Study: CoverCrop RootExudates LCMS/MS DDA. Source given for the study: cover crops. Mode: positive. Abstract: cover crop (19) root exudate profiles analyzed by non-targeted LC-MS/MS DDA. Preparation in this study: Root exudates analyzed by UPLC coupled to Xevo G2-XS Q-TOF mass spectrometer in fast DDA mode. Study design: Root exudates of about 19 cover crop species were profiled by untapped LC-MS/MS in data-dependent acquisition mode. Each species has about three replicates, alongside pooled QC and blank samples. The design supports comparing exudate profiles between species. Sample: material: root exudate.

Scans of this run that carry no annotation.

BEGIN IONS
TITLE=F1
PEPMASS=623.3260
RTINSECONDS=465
86.0991 6
120.0848 6
127.1119 7
146.0587 29
177.1006 8
184.1329 37
231.1505 27
259.1438 38
295.1635 7
329.1870 14
366.1379 6
383.1955 11
407.2347 6
414.2841 9
440.2140 7
469.2059 100
469.2209 28
470.2099 13
470.2374 8
482.3929 6
606.9853 6
607.3289 6
END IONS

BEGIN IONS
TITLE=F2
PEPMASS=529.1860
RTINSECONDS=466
112.1138 4
149.0235 57
189.0561 82
207.0647 55
208.0685 5
247.0973 46
265.1062 34
265.1212 4
266.1096 3
281.0404 4
297.0364 33
297.0497 22
298.0409 6
337.0725 6
355.0820 100
356.0894 14
395.1113 6
413.1255 40
414.1274 6
471.1587 6
471.1794 7
512.3395 4
END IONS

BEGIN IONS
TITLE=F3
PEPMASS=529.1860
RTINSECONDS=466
149.0227 50
189.0567 68
190.0627 5
207.0652 61
207.0742 21
208.0660 5
208.0760 4
247.0968 42
248.1001 5
265.1087 44
266.1107 5
297.0404 50
298.0400 9
339.0870 4
355.0808 100
356.0764 8
356.0936 8
395.1114 5
395.1276 6
413.1241 49
414.1255 16
471.1603 8
END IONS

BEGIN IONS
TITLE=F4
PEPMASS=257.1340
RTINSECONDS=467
91.0550 2
103.0533 3
103.0586 1
130.0652 68
131.0451 2
131.0525 5
131.0689 8
132.0806 2
132.0887 2
148.0751 2
158.0605 100
159.0639 7
175.0876 12
200.0236 1
200.1270 1
END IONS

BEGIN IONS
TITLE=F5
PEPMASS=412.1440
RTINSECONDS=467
149.0198 4
149.0269 5
189.0554 6
207.0613 1
207.0699 1
217.1114 2
224.1503 1
297.0413 11
355.0747 1
355.0939 3
371.1826 2
380.1470 100
381.1506 19
395.1985 1
395.2264 1
END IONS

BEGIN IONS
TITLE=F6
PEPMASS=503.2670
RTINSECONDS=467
112.1132 7
149.0233 6
207.0572 6
207.0700 11
208.0716 6
229.0454 21
262.1478 5
265.1073 5
287.1513 11
297.1808 5
300.1320 5
307.1127 9
308.1233 6
322.1486 5
331.2072 10
363.1273 37
403.0985 100
403.2306 67
404.1034 18
404.2355 19
467.3221 5
494.3439 5
END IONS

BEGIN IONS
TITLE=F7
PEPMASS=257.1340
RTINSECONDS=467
103.0557 6
117.0590 2
130.0653 76
131.0473 8
131.0543 3
131.0644 3
131.0729 2
131.0843 1
132.0799 4
132.0890 3
145.0967 1
158.0598 100
159.0593 2
159.0664 4
160.0739 1
175.0885 16
186.1239 1
197.2384 1
199.0025 1
214.1370 2
240.1406 2
END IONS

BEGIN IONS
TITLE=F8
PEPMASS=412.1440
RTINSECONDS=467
113.1176 1
149.0211 6
149.0338 1
189.0522 3
189.0641 1
193.1314 1
207.0619 1
207.0712 3
297.0411 13
297.0597 2
355.0875 2
371.1793 2
380.1462 100
381.1500 18
395.1899 2
395.2031 2
END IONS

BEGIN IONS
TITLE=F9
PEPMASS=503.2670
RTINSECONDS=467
112.1113 8
149.0279 6
194.1347 4
207.0661 18
207.0850 4
215.0964 4
229.0443 14
229.0543 7
229.1077 5
287.1409 6
287.1521 14
307.1176 22
331.2114 6
337.1310 6
355.2229 5
363.1304 55
380.0980 5
386.2581 5
403.1004 100
403.2328 78
404.0994 12
404.1131 9
END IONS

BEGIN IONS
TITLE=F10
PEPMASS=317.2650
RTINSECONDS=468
153.1384 100
154.1415 4
154.1500 2
235.2176 70
236.2210 8
END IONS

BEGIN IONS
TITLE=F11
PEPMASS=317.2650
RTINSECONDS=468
95.0610 1
136.0831 1
153.1388 100
154.1405 2
154.1487 5
235.2174 73
236.2205 9
276.1986 2
300.2778 1
END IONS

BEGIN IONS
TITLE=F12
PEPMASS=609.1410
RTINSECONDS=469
171.0080 3
179.0320 66
207.0649 15
229.0483 10
265.1066 100
266.1124 11
355.0855 5
385.0887 3
413.1270 6
471.1665 37
472.1673 6
END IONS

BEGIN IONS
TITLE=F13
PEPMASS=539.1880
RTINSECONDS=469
195.0629 20
281.0992 96
282.0998 6
282.1120 5
367.1363 100
368.1405 12
453.1732 68
454.1757 13
END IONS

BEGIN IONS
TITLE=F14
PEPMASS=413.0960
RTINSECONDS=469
121.0266 1
121.0347 2
149.0231 58
150.0250 3
189.0548 33
190.0558 2
190.0654 2
207.0648 17
208.0633 2
247.0977 2
281.0414 2
289.1158 5
290.1140 6
290.1264 3
291.1158 4
297.0395 100
298.0446 9
337.0680 2
339.0864 2
355.0832 19
356.0827 4
356.0956 3
END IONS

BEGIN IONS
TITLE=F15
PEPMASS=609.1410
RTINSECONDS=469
179.0329 65
189.0543 5
207.0636 15
207.0750 7
229.0492 23
265.1076 100
266.1103 15
355.0845 7
385.0918 6
413.1228 9
471.1658 47
472.1636 8
472.1837 4
END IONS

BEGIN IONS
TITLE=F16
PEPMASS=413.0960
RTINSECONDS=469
121.0309 3
146.0614 1
149.0233 59
150.0269 5
189.0552 32
190.0587 4
207.0670 16
208.0700 2
247.0956 2
281.0448 2
289.1173 7
290.1208 6
291.1103 2
291.1227 1
297.0397 100
298.0402 6
298.0555 6
332.1824 1
355.0816 18
356.0788 2
356.0905 4
373.1976 1
END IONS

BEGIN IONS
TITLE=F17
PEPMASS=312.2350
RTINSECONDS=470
91.0518 9
91.0569 12
91.0640 4
211.2034 4
255.1922 4
268.2641 100
END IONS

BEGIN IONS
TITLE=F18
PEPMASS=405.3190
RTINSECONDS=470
305.2576 33
306.2606 4
323.2365 1
323.2687 100
324.2748 16
END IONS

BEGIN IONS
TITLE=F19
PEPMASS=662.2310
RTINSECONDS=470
129.0538 1
133.0910 1
149.0253 7
157.0482 3
157.0559 2
207.0663 28
215.0917 100
216.0929 6
251.0948 2
265.1074 65
266.1098 7
266.1259 1
421.1530 11
421.1728 2
422.1576 2
495.3481 1
END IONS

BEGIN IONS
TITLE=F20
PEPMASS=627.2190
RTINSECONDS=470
149.0200 5
157.0502 18
207.0659 34
215.0922 100
228.1600 6
256.1607 12
265.1021 6
363.1391 9
403.1667 5
413.1117 8
413.1281 5
511.1594 6
END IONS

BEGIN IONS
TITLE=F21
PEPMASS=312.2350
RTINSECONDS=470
91.0552 6
166.1606 2
211.2083 3
268.2639 100
END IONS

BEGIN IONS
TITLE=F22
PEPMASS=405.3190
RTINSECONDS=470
135.1235 1
305.2592 29
306.2610 2
323.2692 100
324.2747 14
END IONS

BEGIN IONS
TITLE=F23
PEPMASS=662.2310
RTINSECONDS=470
133.0869 1
149.0241 9
157.0489 5
193.0567 1
207.0658 30
208.0663 2
215.0913 100
216.0972 8
251.0919 5
265.1084 68
266.1118 5
421.1508 13
422.1475 1
627.2244 1
END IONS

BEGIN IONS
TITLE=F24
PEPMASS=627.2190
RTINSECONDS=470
149.0211 4
157.0475 9
170.1211 6
207.0648 35
207.0746 12
215.0918 100
216.0895 6
256.1514 5
305.1043 7
323.1521 6
355.0903 6
363.1471 6
403.1683 6
413.1273 21
511.1558 9
END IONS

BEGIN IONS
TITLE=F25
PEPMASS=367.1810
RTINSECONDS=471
109.0998 47
112.1154 100
113.0990 76
123.1105 36
133.0674 58
135.0849 90
139.0649 61
149.1101 51
153.1309 45
161.1308 38
169.1063 68
172.1238 39
182.0726 63
191.1060 36
238.0488 58
267.1178 41
281.1416 59
285.1349 37
293.1791 37
303.2423 43
321.1896 42
335.2783 44
END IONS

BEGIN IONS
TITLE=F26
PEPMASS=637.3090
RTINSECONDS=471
146.0603 80
147.0640 6
196.1705 13
205.0969 10
215.0868 6
224.1668 17
233.0901 100
233.1057 25
234.0960 12
249.0845 5
265.1006 4
269.1192 14
282.1135 14
282.1247 6
369.1475 25
369.2187 12
396.1535 6
414.1626 41
415.1632 7
415.1830 5
538.2729 4
637.3002 23
END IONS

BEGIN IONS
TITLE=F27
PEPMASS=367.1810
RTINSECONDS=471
82.0685 35
83.0889 36
107.0483 36
121.0994 56
135.0834 100
139.0610 54
152.0404 38
163.0960 41
169.1031 43
173.1010 36
181.0708 94
201.1399 63
203.1528 70
209.1217 39
228.1330 44
239.1244 35
245.0611 35
268.2702 79
281.1462 39
286.2212 43
332.1782 35
367.1795 35
END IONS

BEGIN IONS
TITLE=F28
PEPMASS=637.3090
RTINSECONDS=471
107.0594 7
120.0773 10
146.0604 96
196.1686 10
205.0950 6
224.1655 10
233.0929 100
249.0813 7
249.0976 11
261.1349 7
282.1094 7
295.0940 11
369.1432 11
369.2167 15
369.2690 6
396.1614 8
414.1644 33
414.1837 6
470.2195 7
504.7829 9
504.9333 7
637.3055 22
END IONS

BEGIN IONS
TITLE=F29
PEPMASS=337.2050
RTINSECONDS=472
93.0694 40
95.0493 30
100.0122 29
107.0903 34
122.0508 32
135.0769 33
138.1289 35
149.0571 38
161.1389 33
174.1214 30
209.1192 33
221.1183 100
229.1174 34
239.1441 57
255.1041 73
256.1530 97
263.2145 31
282.0831 34
291.2228 36
319.2247 52
319.2392 73
320.2281 44
END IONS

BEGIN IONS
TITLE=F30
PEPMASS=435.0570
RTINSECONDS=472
112.1130 4
121.0398 76
122.0406 3
127.1139 4
139.0482 7
149.0227 5
161.0576 4
161.0652 9
189.0550 7
229.0435 6
229.0561 5
247.0966 13
247.1105 4
279.2314 8
287.0847 12
287.0995 6
288.0957 4
332.2446 3
399.2620 7
417.2762 100
418.2722 11
418.2890 7
END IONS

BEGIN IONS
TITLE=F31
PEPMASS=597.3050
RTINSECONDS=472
112.1177 15
114.0936 9
161.1206 7
211.0952 19
322.1532 9
342.1911 7
359.1654 7
371.2003 11
392.1617 7
398.1614 7
409.2203 100
410.2258 7
437.2059 7
437.2203 9
456.2449 8
499.8006 7
542.3779 14
557.1542 9
557.2675 9
580.3129 8
END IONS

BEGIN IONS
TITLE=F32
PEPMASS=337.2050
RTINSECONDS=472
91.0549 66
109.1051 46
117.0745 45
156.1070 36
159.1291 64
191.1267 46
201.1745 68
207.1263 46
209.0581 34
228.1359 48
237.1081 35
239.1459 37
253.2105 54
255.1006 35
255.1923 56
256.0861 37
256.1375 57
256.1494 100
277.1896 50
306.2350 36
310.1868 37
319.1973 54
END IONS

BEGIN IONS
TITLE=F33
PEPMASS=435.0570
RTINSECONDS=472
91.0555 4
121.0409 87
127.1089 5
135.1161 3
139.0500 8
139.0573 3
141.0669 4
149.0217 4
161.0626 6
187.1118 4
189.0507 5
227.1866 4
229.0501 7
247.0935 15
247.1128 6
248.1024 4
287.0896 19
301.2288 5
374.7255 3
400.2835 3
417.2749 100
418.2800 21
END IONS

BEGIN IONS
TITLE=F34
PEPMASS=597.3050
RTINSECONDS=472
135.0862 15
188.1258 12
200.0952 14
324.1670 26
344.2130 14
359.1523 16
387.2435 16
402.1739 15
409.2233 100
410.2216 22
423.2619 13
428.2603 11
437.2021 15
437.2222 12
438.2260 18
479.1986 12
511.3170 15
516.2037 14
519.2930 14
556.6859 20
579.3682 21
580.3140 25
END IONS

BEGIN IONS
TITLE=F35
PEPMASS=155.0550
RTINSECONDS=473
72.9302 2
72.9404 3
77.0409 7
77.0443 3
80.9780 3
89.0372 2
113.9636 2
115.0537 61
116.0566 3
116.0647 6
126.0462 5
127.0550 91
128.0624 88
129.0628 7
129.0692 19
129.0767 9
139.0600 6
141.0703 4
151.0631 7
152.0606 41
152.0726 9
153.0708 100
END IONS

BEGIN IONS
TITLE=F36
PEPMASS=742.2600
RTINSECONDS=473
149.0217 19
201.1551 3
207.0650 32
207.0724 12
252.1059 3
265.1009 50
265.1115 61
266.1125 18
295.1186 100
296.1223 16
298.2192 3
298.9252 4
323.1450 3
413.1279 7
443.1350 28
471.1552 10
485.3209 3
501.1764 11
502.1775 9
559.2244 5
619.1860 4
706.4002 3
END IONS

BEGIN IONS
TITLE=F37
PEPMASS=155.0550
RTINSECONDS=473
72.9379 6
77.0364 5
77.0424 10
91.0547 2
101.0363 5
102.0501 2
115.0550 100
116.0568 4
126.0485 5
127.0544 99
128.0612 83
128.0689 61
129.0694 46
129.0788 13
130.0799 4
141.0792 5
151.0573 13
152.0592 49
152.0664 23
152.1298 5
153.0663 55
153.0757 48
END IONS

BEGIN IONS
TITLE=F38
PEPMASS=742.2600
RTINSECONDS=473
149.0223 22
149.0290 13
150.0386 5
193.0466 3
207.0647 43
207.0798 6
208.0736 4
251.0872 5
265.1086 100
266.1060 8
266.1179 14
295.1201 92
296.1208 6
387.1573 4
443.1216 7
443.1379 5
471.1602 6
501.1750 15
502.1895 6
620.1983 4
707.2288 8
742.2598 4
END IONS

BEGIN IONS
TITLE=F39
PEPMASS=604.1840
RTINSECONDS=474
129.0638 2
149.0244 17
157.0491 6
189.0582 2
207.0652 100
208.0699 9
215.0931 15
215.1066 3
247.1019 3
265.1077 6
277.0780 4
335.1127 7
355.0829 17
363.1115 5
413.1227 100
414.1262 18
421.1445 6
541.1664 3
542.1739 2
569.1570 2
569.1789 2
570.1761 2
END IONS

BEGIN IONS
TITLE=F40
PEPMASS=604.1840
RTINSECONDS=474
149.0236 18
157.0487 3
189.0568 3
207.0651 100
208.0696 9
215.0925 16
247.0950 2
265.1079 2
277.0667 2
277.0844 3
335.1095 3
355.0759 9
355.0907 9
356.0882 2
363.1065 4
413.1224 92
414.1262 13
421.1535 4
422.1564 2
541.1714 3
569.1534 2
569.1745 2
END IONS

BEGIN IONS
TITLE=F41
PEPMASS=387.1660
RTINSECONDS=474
71.0492 1
83.0491 4
101.0580 1
175.0152 100
176.0187 3
181.0284 1
227.0480 6
231.0774 8
231.0901 1
275.0689 19
276.0742 2
331.1307 55
332.1300 3
332.1428 1
END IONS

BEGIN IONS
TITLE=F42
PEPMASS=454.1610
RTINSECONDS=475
112.1141 3
130.0284 7
133.0263 5
149.0224 62
150.0283 4
188.0704 18
188.0802 6
189.0549 2
206.0857 2
207.0666 40
208.0695 5
230.1180 89
231.1199 5
288.1616 18
336.0874 100
337.0929 21
349.2073 4
350.2183 3
354.1009 3
355.0781 4
355.0902 2
391.1551 2
END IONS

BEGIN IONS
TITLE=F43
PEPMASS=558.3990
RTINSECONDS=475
59.0485 12
59.0552 6
99.0823 8
101.0960 4
112.1137 6
113.1219 3
115.0780 13
117.0913 100
118.0915 5
133.0851 6
175.1297 22
175.1391 26
233.1747 15
233.1896 6
251.1839 5
291.2143 4
327.2291 6
367.2739 3
477.1843 4
515.3428 3
536.3146 6
558.3918 14
END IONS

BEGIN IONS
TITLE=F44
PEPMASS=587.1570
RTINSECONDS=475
102.0752 2
102.8605 2
121.0390 2
149.0249 34
150.0226 2
157.0517 8
189.0554 4
207.0647 100
208.0700 9
215.0908 13
215.1032 3
247.0930 4
265.1051 3
277.0736 7
297.0430 3
335.1117 2
355.0843 21
356.0884 5
392.2440 2
413.1248 58
414.1256 11
541.1697 3
END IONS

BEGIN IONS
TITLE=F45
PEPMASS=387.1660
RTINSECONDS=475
83.0449 1
83.0515 3
101.0602 2
175.0160 100
176.0218 4
227.0460 3
227.0581 2
231.0786 10
275.0690 19
276.0724 2
331.1315 60
332.1349 5
347.1843 1
END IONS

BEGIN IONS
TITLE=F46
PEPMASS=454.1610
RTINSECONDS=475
117.0655 3
121.0263 4
130.0311 5
133.0328 7
149.0242 73
150.0321 2
188.0652 10
188.0744 13
207.0673 51
215.0614 3
230.1182 71
231.1234 12
288.1594 18
289.1671 3
297.0438 3
336.0872 100
337.0903 22
349.1955 2
355.0835 4
384.6824 2
413.1898 3
413.2220 2
END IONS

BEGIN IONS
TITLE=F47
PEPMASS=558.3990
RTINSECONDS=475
59.0495 14
115.0745 12
115.0840 4
117.0921 100
118.0934 5
118.1023 3
135.0909 6
175.1295 24
175.1393 22
176.1361 4
176.1463 3
233.1750 10
268.1281 2
291.2130 4
310.2424 2
319.2420 6
378.3551 2
421.1589 5
439.2071 4
456.7240 2
515.3207 3
541.2997 2
END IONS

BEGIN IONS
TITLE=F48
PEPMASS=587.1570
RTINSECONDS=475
131.1074 2
149.0232 37
154.0913 2
157.0498 5
189.0536 4
207.0650 100
208.0701 7
215.0913 15
247.1019 3
248.1065 2
265.1040 4
277.0738 3
297.0428 5
335.1172 6
355.0821 15
356.0880 2
413.1239 49
414.1232 8
414.1384 5
427.9937 2
483.1364 2
569.1548 2
END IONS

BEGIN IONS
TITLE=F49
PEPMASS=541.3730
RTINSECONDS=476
59.0490 23
71.0106 4
112.1182 5
115.0714 6
117.0914 100
118.0943 8
126.0263 4
129.0498 6
165.1022 5
175.1337 20
215.0766 5
233.1850 4
310.2791 6
335.1299 5
339.0967 5
355.0777 12
356.0797 4
421.2164 6
511.2492 4
523.2614 4
523.4003 4
533.8356 4
END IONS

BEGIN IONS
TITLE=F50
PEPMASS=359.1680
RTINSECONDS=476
109.0737 20
113.1223 34
120.9666 100
121.1011 29
127.1088 51
127.1158 46
137.0636 23
149.1450 25
167.1028 31
175.0832 22
204.9868 35
205.0854 23
229.0652 32
233.0966 60
233.1050 40
247.0690 36
260.1142 22
277.2277 20
278.1219 33
278.2157 48
281.2589 22
341.2170 22
END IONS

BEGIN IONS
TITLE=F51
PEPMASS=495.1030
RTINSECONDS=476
101.0648 3
112.1126 2
134.0664 2
149.0235 17
171.0078 8
207.0671 41
208.0641 3
224.9566 2
229.0487 92
230.0528 7
263.1635 4
307.1163 2
308.1185 2
338.2306 2
395.0746 100
396.0743 16
413.1176 2
435.1043 3
435.1172 2
449.2201 2
477.3127 2
478.3384 2
END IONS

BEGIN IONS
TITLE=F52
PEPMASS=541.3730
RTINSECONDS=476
59.0469 7
59.0517 7
101.0994 8
115.0819 10
117.0924 100
129.0507 5
175.1358 21
176.1373 5
188.0788 5
189.0528 6
189.0687 5
193.1706 5
207.0663 7
224.1498 5
233.1727 8
247.0941 8
265.1252 5
355.0849 10
408.2199 6
430.2097 6
430.3110 5
437.2900 5
END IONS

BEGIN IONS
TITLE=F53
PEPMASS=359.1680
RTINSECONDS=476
120.9611 40
120.9687 90
127.1143 41
131.0573 26
149.0239 24
151.0773 27
155.9424 25
163.0611 64
167.1034 64
177.0968 31
195.0766 24
233.0965 100
234.1032 25
240.1356 29
247.0694 83
248.0762 33
260.1061 26
277.0820 45
277.2365 32
278.2307 27
313.2284 26
319.1877 29
END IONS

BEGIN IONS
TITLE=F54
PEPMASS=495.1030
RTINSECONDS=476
101.0570 3
101.0641 3
112.1137 1
149.0228 13
149.0344 2
150.0301 2
171.0060 11
185.0567 2
207.0664 41
208.0700 4
229.0477 89
230.0462 2
230.0555 4
294.2923 2
297.1654 2
307.1154 5
312.2914 1
395.0731 100
396.0720 7
396.0866 6
413.1293 3
435.1141 3
END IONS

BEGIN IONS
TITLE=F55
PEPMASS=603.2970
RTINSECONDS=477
149.0251 16
171.1041 37
207.0656 100
215.0895 25
227.1268 66
227.1417 14
228.1322 8
245.1391 7
335.1226 7
355.0857 11
379.2058 8
379.2232 7
397.2231 57
398.2270 10
413.1262 88
415.2350 89
416.2372 15
541.1671 10
549.3185 11
567.3096 11
585.3304 31
586.3459 7
END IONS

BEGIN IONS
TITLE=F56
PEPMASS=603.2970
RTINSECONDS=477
112.1129 6
117.0924 8
125.0943 7
149.0257 10
171.1034 37
172.1044 6
207.0668 100
215.0938 15
227.1285 57
228.1306 9
245.1412 9
379.2053 7
397.2218 60
398.2285 10
413.1247 63
415.2315 54
416.2220 8
416.2395 15
549.2983 7
567.3086 7
585.3270 13
603.2958 27
END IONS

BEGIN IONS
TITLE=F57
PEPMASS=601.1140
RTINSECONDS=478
149.0231 7
171.0062 5
207.0657 26
208.0698 2
229.0475 100
230.0515 8
413.1235 4
435.1049 7
END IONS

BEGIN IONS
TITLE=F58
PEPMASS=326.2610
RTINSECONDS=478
83.0860 6
107.0805 6
109.1036 7
112.1143 100
119.0871 7
131.0822 6
147.1198 10
157.0951 7
157.1103 6
159.1274 6
175.1116 43
184.2070 46
185.1063 7
197.1906 26
203.1117 52
204.9820 16
210.1442 10
210.7623 7
214.1400 8
244.2185 8
266.2822 7
279.2274 8
END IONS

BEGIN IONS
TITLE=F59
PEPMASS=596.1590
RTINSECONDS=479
121.0296 1
149.0236 34
150.0283 1
207.0653 100
208.0694 8
297.0369 1
355.0823 11
356.0842 1
413.1232 36
414.1258 6
561.1397 17
562.1459 4
END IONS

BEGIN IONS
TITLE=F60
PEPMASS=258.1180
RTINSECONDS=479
91.0541 1
103.0532 17
104.0564 3
105.0712 2
117.0704 1
119.0887 1
128.0573 2
130.0651 38
131.0501 100
132.0537 7
158.0605 66
159.0630 7
170.1129 1
176.0688 20
176.0775 9
177.0730 2
177.0842 2
186.0941 2
241.1166 2
241.1349 1
END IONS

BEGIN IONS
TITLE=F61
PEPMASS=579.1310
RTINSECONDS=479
121.0268 1
149.0231 57
150.0256 2
189.0568 4
207.0652 100
208.0695 8
247.0994 2
297.0411 5
339.0889 2
355.0820 13
356.0883 1
413.1239 16
414.1317 2
561.1388 5
562.1437 1
END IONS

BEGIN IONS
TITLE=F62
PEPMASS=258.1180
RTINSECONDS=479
91.0534 1
103.0563 23
104.0615 2
105.0722 4
128.0527 1
128.0630 2
130.0664 42
131.0489 100
131.0759 2
132.0542 7
142.0785 2
143.0900 1
155.0866 3
157.1000 6
158.0609 65
159.0645 4
170.1079 2
170.1168 2
176.0717 31
240.1528 2
241.1260 5
241.1380 1
END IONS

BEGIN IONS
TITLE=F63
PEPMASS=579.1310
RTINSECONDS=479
149.0235 64
150.0292 3
189.0562 1
207.0655 100
208.0686 5
208.0814 2
297.0403 4
355.0821 13
356.0883 2
413.1238 18
414.1293 3
561.1385 4
END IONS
